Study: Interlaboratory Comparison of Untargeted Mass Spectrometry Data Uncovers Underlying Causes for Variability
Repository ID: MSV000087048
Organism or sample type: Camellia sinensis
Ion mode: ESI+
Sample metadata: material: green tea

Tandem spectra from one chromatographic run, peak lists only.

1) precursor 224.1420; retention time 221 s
high (over 40%): 165.0551
mid (10 to 40%): 93.0702; 97.9684; 101.9514; 121.0659
low (up to 10%): 58.0653; 60.0827; 79.0551; 98.9742; 113.9636; 119.0511; 122.0670; 137.9665; 141.9340; 141.9582; 166.0583

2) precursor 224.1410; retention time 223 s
high (over 40%): 165.0549
mid (10 to 40%): 93.0703; 97.9690; 121.0658; 141.9605; 166.0582
low (up to 10%): 79.0550; 94.0736; 101.9504; 119.0505; 122.0697; 137.9674; 138.9727; 141.9357; 182.9617

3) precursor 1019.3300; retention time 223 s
high (over 40%): 147.0446; 309.0961
mid (10 to 40%): 129.0556; 287.0553; 310.0929; 441.1399
low (up to 10%): 71.0512; 85.0259; 139.0384; 147.0699; 148.0491; 163.0617; 225.0753; 275.0993; 279.0868; 279.1093; 288.0553; 291.0888; 293.0991; 310.1071; 419.1373; 433.1164; 455.1417; 455.1604; 596.1399

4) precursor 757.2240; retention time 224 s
high (over 40%): 147.0450; 303.0495; 309.0972
mid (10 to 40%): 85.0289; 129.0554; 148.0486; 291.0855; 304.0513; 310.0993; 455.1538
low (up to 10%): 71.0492; 147.0679; 165.0554; 287.0565; 292.0903; 293.1008; 311.1028; 611.1440

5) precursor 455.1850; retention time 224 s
high (over 40%): 139.0396; 289.0709
mid (10 to 40%): 147.0438; 151.0389; 290.0742
low (up to 10%): 71.0502; 85.0278; 93.0720; 107.0865; 121.1030; 129.0553; 140.0447; 149.0959; 153.0182; 163.0396; 165.0498; 167.1077; 205.0499; 231.1021; 232.1097; 259.1295; 287.1287; 291.0783; 301.0703; 319.0825; 384.0616; 385.0736

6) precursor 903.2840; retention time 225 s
high (over 40%): 147.0452; 287.0545; 309.0967
mid (10 to 40%): 145.0505; 291.0859; 310.1003
low (up to 10%): 85.0289; 127.0387; 129.0551; 147.0679; 148.0486; 163.0606; 165.0546; 179.0549; 255.0870; 273.0955; 288.0581; 292.0894; 293.0992; 311.1042; 455.1544; 595.1422

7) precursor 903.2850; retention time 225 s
high (over 40%): 147.0450; 287.0553; 309.0976
mid (10 to 40%): 145.0506; 291.0858; 310.1005
low (up to 10%): 85.0287; 127.0398; 129.0552; 147.0683; 148.0471; 163.0604; 165.0551; 179.0554; 273.0984; 288.0588; 292.0897; 293.1011; 455.1546; 595.1452

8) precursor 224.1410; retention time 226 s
high (over 40%): 165.0551
mid (10 to 40%): 93.0708; 97.9693; 121.0650
low (up to 10%): 58.0658; 79.0541; 101.9501; 119.0499; 122.0692; 137.9666; 138.9721; 141.9591; 166.0577; 182.9619

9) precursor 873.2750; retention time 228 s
high (over 40%): 147.0453; 287.0555; 309.0981
mid (10 to 40%): 279.0879; 288.0587; 291.0864; 310.1017
low (up to 10%): 85.0286; 115.0402; 129.0557; 147.0665; 148.0478; 165.0548; 225.0770; 243.0830; 261.0768; 280.0894; 292.0895; 293.1020; 441.1407; 442.1406; 455.1553; 587.1980; 595.1462

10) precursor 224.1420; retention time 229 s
high (over 40%): 165.0555
mid (10 to 40%): 79.0543; 93.0711; 97.9694; 121.0659
low (up to 10%): 58.0650; 60.0808; 94.0722; 101.9495; 119.0490; 137.9641; 138.9696; 141.9595; 166.0565; 178.0384; 182.9631

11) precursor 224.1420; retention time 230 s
high (over 40%): 165.0558
mid (10 to 40%): 93.0706; 97.9702; 121.0658; 166.0563
low (up to 10%): 58.0644; 60.0817; 79.0538; 91.0560; 94.0731; 101.9525; 113.9640; 119.0506; 122.0678; 125.0620; 141.9578; 142.9704; 182.9642

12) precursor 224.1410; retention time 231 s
high (over 40%): 165.0555
mid (10 to 40%): 93.0706; 97.9694; 121.0651
low (up to 10%): 58.0653; 77.0383; 79.0547; 101.9504; 119.0515; 122.0683; 137.9661; 138.9761; 141.9345; 141.9606; 166.0573; 182.9630; 183.9664

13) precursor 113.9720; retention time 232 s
high (over 40%): 72.9374; 77.0382
mid (10 to 40%): 58.0664; 59.0740; 71.0464; 76.9326; 77.0462; 89.0432; 91.0013; 91.0598; 98.0513
low (up to 10%): 72.0462; 73.9357

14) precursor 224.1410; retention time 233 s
high (over 40%): 165.0554
mid (10 to 40%): 93.0703; 121.0658
low (up to 10%): 58.0661; 60.0809; 79.0549; 94.0743; 97.9696; 101.9501; 119.0497; 137.9637; 141.9601; 142.9771; 163.0658; 163.0760; 166.0573; 182.9602; 183.0798

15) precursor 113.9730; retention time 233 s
high (over 40%): 59.0731; 72.9381; 77.0406
mid (10 to 40%): 58.0676; 69.0682; 71.9403; 72.9970; 73.9351; 80.9782; 89.0381

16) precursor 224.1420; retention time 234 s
high (over 40%): 165.0552
mid (10 to 40%): 93.0706; 101.9501; 121.0663; 166.0583
low (up to 10%): 58.0647; 60.0807; 79.0551; 94.0726; 97.9696; 119.0511; 122.0678; 138.9682; 141.9345; 141.9570; 182.9619

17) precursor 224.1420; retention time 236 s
high (over 40%): 165.0556
mid (10 to 40%): 93.0710; 101.9498; 121.0655
low (up to 10%): 58.0644; 60.0812; 79.0548; 94.0745; 97.9689; 119.0504; 137.9649; 141.9589; 166.0590; 181.0559; 182.9618

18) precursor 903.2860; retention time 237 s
high (over 40%): 147.0449; 287.0531; 309.0971
mid (10 to 40%): 85.0311; 127.0397; 145.0511; 148.0491; 288.0630; 291.0872; 310.0980
low (up to 10%): 123.0481; 129.0568; 133.0485; 149.1348; 153.0501; 156.0378; 163.0633; 165.0592; 179.0546; 211.0963; 261.1702; 273.0921; 273.1107; 289.0678; 292.1843; 293.1083; 303.0503; 309.2174; 311.1068; 455.1567; 455.1725; 466.6706; 595.1431; 596.1709; 597.1714; 693.2208

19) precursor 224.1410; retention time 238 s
high (over 40%): 165.0565
mid (10 to 40%): 93.0709; 97.9701; 101.9520; 121.0654; 141.9592; 166.0597
low (up to 10%): 58.0655; 60.0820; 77.0395; 79.0557; 91.0540; 102.9276; 113.9632; 119.0499; 122.0685; 137.9641; 141.9427; 142.9841; 182.9630

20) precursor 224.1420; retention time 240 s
high (over 40%): 165.0564
mid (10 to 40%): 93.0712; 97.9699; 101.9497; 121.0648; 166.0596
low (up to 10%): 58.0650; 60.0805; 79.0567; 91.0554; 94.0745; 113.9653; 119.0486; 122.0660; 122.0750; 137.9645; 138.9722; 141.9360; 141.9596; 182.9635

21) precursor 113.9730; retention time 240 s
high (over 40%): 58.0651; 77.0354
mid (10 to 40%): 59.0706; 72.9403; 74.0996; 75.0103; 80.9759; 88.8900; 89.0394; 95.0152; 96.0469; 97.0662; 104.9460

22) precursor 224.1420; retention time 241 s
high (over 40%): 165.0561
mid (10 to 40%): 79.0544; 93.0704; 97.9695; 101.9521; 121.0661
low (up to 10%): 58.0653; 60.0828; 91.0555; 94.0731; 119.0514; 122.0688; 137.9640; 138.9723; 141.9378; 141.9603; 144.1351; 166.0577; 182.9638

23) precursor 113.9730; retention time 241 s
high (over 40%): 58.0653; 72.9371; 77.0376
mid (10 to 40%): 59.0758; 69.0718; 73.9350; 83.0628; 89.0429; 98.9787; 100.9392

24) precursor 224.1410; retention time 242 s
high (over 40%): 165.0559
mid (10 to 40%): 93.0710; 97.9693; 121.0660; 166.0598
low (up to 10%): 79.0554; 94.0789; 101.9502; 119.0527; 122.0718; 138.9700; 141.9341; 141.9593; 167.0603; 182.9644

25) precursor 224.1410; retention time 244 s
high (over 40%): 165.0548
mid (10 to 40%): 93.0702; 97.9695; 121.0651
low (up to 10%): 58.0655; 79.0542; 91.0542; 94.0751; 101.9502; 119.0486; 122.0700; 138.9721; 141.9602; 141.9705; 142.9768; 166.0573; 182.9628

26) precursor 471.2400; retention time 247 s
high (over 40%): 304.0105; 316.0099
mid (10 to 40%): 139.0395; 305.0135; 317.0138
low (up to 10%): 140.0373; 153.0178; 167.9943; 179.0348; 207.9862; 249.9954; 272.0349; 287.0550; 292.0077; 306.0009; 306.0176; 318.0052; 454.0282; 454.0492

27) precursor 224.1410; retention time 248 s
high (over 40%): 165.0553
mid (10 to 40%): 93.0703; 97.9696; 121.0652
low (up to 10%): 60.0820; 79.0550; 91.0560; 94.0760; 101.9514; 119.0510; 137.9663; 138.9717; 141.9601; 166.0589; 182.9619

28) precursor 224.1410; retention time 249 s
high (over 40%): 165.0547
mid (10 to 40%): 79.0543; 93.0704; 97.9693; 101.9512; 121.0653
low (up to 10%): 60.0814; 91.0572; 119.0522; 122.0688; 137.9630; 138.9713; 139.0389; 141.0919; 141.9365; 141.9580; 142.9743; 155.0327; 155.0412; 166.0574

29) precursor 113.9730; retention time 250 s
high (over 40%): 72.9367; 77.0389
mid (10 to 40%): 58.0613; 74.0968; 98.9840
low (up to 10%): 59.0717; 90.0420; 91.0544; 96.0815; 113.9699

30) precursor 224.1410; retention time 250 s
high (over 40%): 165.0551
mid (10 to 40%): 93.0707; 97.9701; 121.0656
low (up to 10%): 60.0799; 79.0546; 94.0733; 101.9506; 119.0498; 122.0652; 137.9642; 138.9706; 141.9598; 142.9770; 166.0599; 167.0593; 182.9606

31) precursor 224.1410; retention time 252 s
high (over 40%): 165.0554
mid (10 to 40%): 93.0704; 97.9695; 101.9499; 121.0658
low (up to 10%): 58.0646; 60.0820; 79.0559; 91.0536; 94.0740; 103.0530; 119.0501; 122.0703; 138.9717; 141.9382; 141.9587; 166.0595

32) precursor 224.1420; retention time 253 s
high (over 40%): 165.0552
mid (10 to 40%): 93.0703; 97.9693; 101.9487; 121.0658; 166.0577
low (up to 10%): 58.0656; 77.0384; 79.0542; 91.0507; 94.0735; 99.9680; 119.0528; 122.0693; 125.0983; 137.9693; 141.9319; 141.9606

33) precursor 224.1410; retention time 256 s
high (over 40%): 93.0707; 165.0549
mid (10 to 40%): 97.9690; 101.9515; 121.0658; 166.0566
low (up to 10%): 58.0659; 60.0808; 79.0549; 91.0549; 119.0492; 137.9638; 138.9715; 141.9609; 142.9761; 167.0590; 179.1253; 182.9609

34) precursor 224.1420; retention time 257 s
high (over 40%): 165.0554
mid (10 to 40%): 93.0705; 97.9693; 101.9499; 121.0661; 166.0574
low (up to 10%): 58.0637; 79.0545; 94.0717; 119.0509; 135.1182; 137.9629; 138.9716; 141.9395; 141.9586; 182.9637

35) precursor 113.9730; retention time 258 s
high (over 40%): 58.0649; 77.0381
mid (10 to 40%): 59.0740; 72.0842; 72.9354; 83.9940; 90.0468
low (up to 10%): 69.0707; 73.0597; 92.9290; 92.9961

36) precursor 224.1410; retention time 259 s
high (over 40%): 165.0558
mid (10 to 40%): 93.0706; 101.9504; 121.0660; 166.0583
low (up to 10%): 60.0815; 79.0547; 91.0562; 94.0755; 97.9700; 119.0478; 122.0694; 137.9650; 141.9583; 182.9629

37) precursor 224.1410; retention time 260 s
high (over 40%): 165.0557
mid (10 to 40%): 93.0707; 101.9510; 121.0655
low (up to 10%): 58.0667; 60.0810; 79.0555; 94.0754; 97.9701; 119.0511; 122.0680; 138.9698; 141.9359; 141.9597; 166.0594; 182.9634

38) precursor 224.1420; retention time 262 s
high (over 40%): 165.0556
mid (10 to 40%): 93.0704; 101.9500; 121.0650; 166.0586
low (up to 10%): 58.0647; 60.0797; 79.0548; 91.0553; 94.0722; 97.9683; 99.9722; 120.0523; 122.0715; 137.9658; 138.9736; 141.9335; 141.9586; 162.9288; 167.0612; 182.9636

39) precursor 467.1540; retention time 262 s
high (over 40%): 131.0500; 163.0399; 319.0818
mid (10 to 40%): 164.0427; 287.0936
low (up to 10%): 132.0538; 165.0493; 288.0948; 320.0864

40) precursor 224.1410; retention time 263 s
high (over 40%): 165.0552
mid (10 to 40%): 93.0704; 97.9702; 101.9511; 121.0661
low (up to 10%): 79.0553; 91.0538; 94.0745; 102.9254; 119.0491; 137.9640; 138.9716; 141.9335; 141.9599; 166.0600; 182.9590
